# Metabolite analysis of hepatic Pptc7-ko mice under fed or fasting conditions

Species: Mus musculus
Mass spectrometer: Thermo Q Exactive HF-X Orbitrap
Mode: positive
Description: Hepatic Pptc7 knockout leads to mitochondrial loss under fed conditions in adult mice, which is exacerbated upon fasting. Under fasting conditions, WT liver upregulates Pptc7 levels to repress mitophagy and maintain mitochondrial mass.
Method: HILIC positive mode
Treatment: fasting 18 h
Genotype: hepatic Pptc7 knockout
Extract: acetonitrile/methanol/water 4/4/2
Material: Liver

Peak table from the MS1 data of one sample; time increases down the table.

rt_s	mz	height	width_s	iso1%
1393	76.040	5.4e5	24	-
1393	121.076	4.9e5	2	-
1393	113.035	4.4e5	16	-
1393	80.997	3.5e5	9	-
1394	138.066	1.7e6	29	-
1394	151.098	1.2e6	26	-
1394	181.108	9.7e5	19	-
1394	101.035	5.6e5	21	-
1394	82.042	4.7e5	7	-
1394	126.087	4.5e5	7	-
1395	126.094	1.1e6	7	-
1395	100.063	3.6e6	7	-
1395	136.050	3.7e5	24	-
1396	79.042	6.6e5	7	-
1397	100.064	1.2e6	3	-
1397	152.105	7.0e5	18	-
1397	136.076	3.4e5	4	-
1397	92.037	2.6e6	13	-
1397	150.079	5.9e5	6	-
1398	72.069	1.6e6	11	-
1398	150.098	5.4e5	16	-
1398	128.071	3.9e5	40	-
1398	68.037	3.7e5	20	-
1399	219.135	4.3e5	23	-
1399	123.414	7.1e5	9	-
1400	83.056	3.4e6	6	-
1400	123.749	1.2e6	11	-
1400	93.045	3.1e6	41	-
1400	97.076	3.1e6	2	-
1400	134.071	2.2e6	26	-
1400	108.056	1.7e6	41	-
1400	160.074	1.3e6	3	-
1400	106.040	1.3e6	6	-
1400	80.050	1.2e6	2	-
1400	147.066	8.7e5	5	-
1400	150.102	7.4e5	8	-
1400	119.060	5.6e5	4	-
1400	188.093	5.1e5	4	-
1400	135.066	4.9e5	3	-
1400	121.076	4.6e5	5	-
1400	148.074	4.1e5	6	-
1400	177.077	3.4e5	4	-
1401	162.090	1.0e6	25	-
1401	140.077	7.2e5	17	-
1401	109.064	5.1e5	18	-
1401	82.042	3.4e5	4	-
1402	165.077	2.1e6	14	-
1402	126.094	1.5e6	14	-
1402	156.076	3.0e6	17	-
1402	152.045	9.2e5	15	-
1402	221.103	6.8e5	6	-
1402	256.263	4.9e5	36	-
1403	124.426	1.3e6	15	-
1403	124.112	7.1e5	23	-
1403	98.060	5.8e5	37	-
1404	79.030	2.4e6	16	-
1404	125.035	3.4e5	13	-
1404	178.108	3.5e6	34	10
1404	100.040	2.3e6	25	-
1405	97.076	2.5e6	2	-
1405	160.074	1.2e6	3	-
1405	106.040	1.1e6	3	-
1405	83.056	4.2e6	6	-
1405	126.087	5.7e5	17	-
1407	123.104	4.4e5	28	-
1409	123.056	1.2e6	7	-
1411	124.176	2.8e6	3	-
1411	123.996	2.7e6	3	-
1411	122.990	2.4e6	3	-
1411	95.024	9.1e5	15	-
1411	82.004	6.3e5	3	-
1411	135.117	3.3e5	23	-
1411	136.050	3.3e5	13	-
1411	126.094	1.0e6	3	-
1411	124.061	3.8e5	13	-
1413	122.071	2.0e6	6	-
1413	97.076	1.9e6	5	-
1413	175.098	9.7e5	5	-
1413	173.082	4.9e5	21	-
1414	96.069	1.1e6	5	-
1414	83.050	8.5e5	21	-
1415	126.094	8.3e5	3	-
1416	123.749	8.1e5	7	-
1416	123.414	7.4e5	10	-
1416	148.074	3.4e5	17	-
1417	100.040	2.2e6	24	-
1418	126.094	7.5e5	3	-
1420	83.050	6.8e5	4	-
1422	97.076	1.6e6	2	-
1422	185.153	3.4e5	20	-
1423	72.069	8.4e5	15	-
1424	124.062	3.6e5	3	-
1424	97.076	1.7e6	2	-
1424	96.069	1.4e6	2	-
1424	106.040	7.7e5	5	-
1424	147.066	4.8e5	5	-
1424	152.082	3.3e5	6	-
1425	126.094	9.3e5	10	-
1425	122.990	2.0e6	2	-
1425	137.059	3.6e5	41	-
1426	125.084	3.6e6	4	-
1426	82.049	1.3e6	6	-
1427	83.061	2.8e6	5	-
1429	124.112	4.1e5	15	-
1429	85.029	5.6e5	70	-
1429	87.044	4.7e5	38	-
1430	99.056	4.0e6	9	-
1430	98.048	3.6e6	9	-
1430	123.056	9.0e5	16	-
1430	83.061	3.9e6	3	-
1430	97.076	1.3e6	2	-
1436	83.061	3.8e6	7	-
1436	96.069	1.1e6	4	-
1436	97.076	1.1e6	3	-
1436	125.084	4.2e6	16	-
1437	99.056	4.1e6	5	-
1437	83.050	9.2e5	26	-
1438	123.151	3.4e5	6	-
1439	126.094	8.2e5	17	-
1439	124.015	4.1e5	5	-
1439	124.160	3.5e5	3	-
1440	123.998	1.4e6	4	-
1440	124.426	8.3e5	6	-
1441	123.055	7.0e5	5	-
1442	79.030	2.3e6	64	-
1442	92.037	1.9e6	47	-
1442	95.056	7.1e5	4	-
1443	95.061	1.8e6	4	-
1443	97.076	1.6e6	2	-
1443	122.071	1.5e6	2	-
1443	96.069	1.3e6	2	-
1443	175.097	9.7e5	2	-
1443	160.074	8.1e5	4	-
1443	200.092	7.7e5	2	-
1443	80.037	7.4e5	6	-
1443	106.040	7.1e5	5	-
1443	147.066	6.8e5	5	-
1443	69.045	4.7e5	4	-
1443	148.074	4.1e5	9	-
1443	173.082	4.0e5	13	-
1443	152.082	3.7e5	9	-
1444	123.117	4.6e5	47	-
1444	124.062	3.6e5	10	-
1447	123.008	3.4e5	5	-
1448	124.177	3.0e6	2	-
1448	123.996	2.2e6	2	-
1448	122.990	2.2e6	2	-
1449	68.050	3.7e6	22	-
1449	83.061	2.1e6	11	-
1450	126.094	8.8e5	11	-
1452	99.056	3.9e6	5	-
1454	123.104	5.0e5	28	-
1454	124.112	3.5e5	14	-
1454	124.014	3.6e5	9	-
1455	96.069	8.0e5	4	-
1456	99.056	3.7e6	6	-
1456	123.151	3.5e5	5	-
1457	125.084	3.8e6	11	-
1460	83.061	3.5e6	11	-
1460	148.074	3.7e5	9	-
1460	100.040	2.2e6	29	-
1460	97.076	1.6e6	2	-
1460	122.071	1.3e6	3	-
1460	96.069	1.1e6	4	-
1460	106.040	8.4e5	5	-
1460	160.074	7.8e5	2	-
1460	200.093	5.5e5	3	-
1460	159.066	4.3e5	5	-
1460	111.092	3.9e5	5	-
1461	122.992	1.6e6	3	-
1461	123.998	1.4e6	4	-
1461	123.056	6.3e5	9	-
1461	82.005	4.6e5	5	-
1462	123.414	8.1e5	7	-
1463	125.084	3.9e6	3	-
1463	123.117	4.4e5	20	-
1465	175.098	7.1e5	5	-
1465	160.074	6.5e5	4	-
1465	200.093	5.3e5	4	-
1465	152.082	3.4e5	10	-
1465	99.056	3.7e6	8	-
1466	123.996	1.5e6	2	-
1466	97.076	1.1e6	5	-
1466	148.086	8.1e5	4	-
1466	106.040	5.5e5	5	-
1466	147.066	4.2e5	4	-
1466	135.066	4.0e5	5	-
1466	188.093	3.6e5	6	-
1466	84.056	1.6e6	21	-
1466	125.035	3.4e5	42	-
1467	123.055	5.4e5	5	-
1469	126.094	9.6e5	12	-
1469	99.056	3.6e6	5	-
1469	83.050	1.0e6	18	-
1469	91.029	6.5e5	22	-
1469	124.062	3.5e5	20	-
1472	83.061	2.6e6	5	7
1473	123.151	3.4e5	17	-
1474	97.076	7.4e5	6	-
1474	123.105	4.5e5	13	-
1474	93.045	2.4e6	35	-
1476	99.056	3.6e6	14	-
1477	84.056	1.3e6	2	-
1478	123.056	6.8e5	14	-
1479	83.061	3.8e6	5	-
1479	69.045	5.3e5	3	-
1480	123.749	7.6e5	3	-
1480	124.014	3.8e5	7	-
1481	95.061	1.9e6	6	-
1481	97.076	1.5e6	2	-
1481	96.069	1.1e6	5	-
1481	123.007	4.8e5	6	-
1481	147.066	4.8e5	12	-
1481	82.041	3.9e5	3	-
1482	123.168	3.7e6	3	-
1482	122.989	2.2e6	3	-
1482	122.992	1.1e6	3	-
1482	122.746	1.0e6	6	-
1482	123.414	9.9e5	11	-
1482	82.101	9.9e5	3	-
1482	82.004	6.1e5	5	-
1484	84.056	1.5e6	9	-
1484	83.061	3.4e6	7	-
1488	124.112	4.0e5	17	-
1489	72.069	7.7e5	6	-
1490	124.061	3.3e5	5	-
1491	125.084	3.7e6	3	-
1493	97.076	1.0e6	6	-
1493	106.040	4.2e5	8	-
1493	123.008	4.0e5	6	-
1494	83.061	2.6e6	9	-
1496	133.059	4.3e5	45	-
